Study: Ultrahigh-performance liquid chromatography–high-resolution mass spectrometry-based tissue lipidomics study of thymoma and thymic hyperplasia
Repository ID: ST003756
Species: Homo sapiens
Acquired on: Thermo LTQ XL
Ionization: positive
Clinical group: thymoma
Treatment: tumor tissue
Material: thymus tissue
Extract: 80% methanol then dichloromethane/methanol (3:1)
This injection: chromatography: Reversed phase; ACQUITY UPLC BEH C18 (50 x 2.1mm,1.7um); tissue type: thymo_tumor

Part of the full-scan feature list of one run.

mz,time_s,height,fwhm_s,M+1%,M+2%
832.697,743,5.3e4,20,-,-
189.102,746,5.5e4,127,-,-
384.337,748,2.1e4,16,-,-
788.656,748,1.6e4,18,-,-
803.635,749,7.4e4,26,-,-
632.597,749,2.1e4,17,43,-
789.664,749,1.3e4,14,-,-
874.667,750,2.8e4,23,-,-
875.670,753,1.8e4,17,-,-
825.682,755,2.5e4,31,52,-
799.640,757,1.8e4,16,-,-
788.550,758,1.3e4,20,42,-
198.088,760,1.4e4,4,-,-
586.540,764,2.1e4,16,38,-
384.336,764,1.7e4,28,-,-
198.089,765,1.4e4,4,-,-
850.668,766,6.6e4,24,48,14
829.678,766,3.8e4,23,44,-
665.581,769,1.7e4,14,-,-
691.607,770,1.0e5,15,17,-
668.530,770,5.2e4,15,-,-
662.553,771,2.2e4,12,25,-
384.339,771,2.2e4,12,-,-
662.598,771,2.0e4,9,46,-
775.640,773,4.7e4,38,23,-
617.511,775,4.5e4,21,-,-
633.485,775,3.1e4,24,31,-
118.086,776,9.9e4,132,5,-
640.588,776,4.2e4,20,43,-
689.591,777,5.5e4,15,-,-
782.606,777,2.5e4,16,55,15
716.618,777,1.7e4,15,39,-
142.026,777,1.3e4,10,-,-
824.652,777,5.6e4,24,51,15
103.123,777,2.6e4,91,-,-
774.638,778,1.2e5,36,-,-
122.096,778,2.0e4,96,-,-
618.514,778,1.6e4,25,-,-
167.013,780,8.1e4,111,-,-
125.107,780,1.7e4,58,-,-
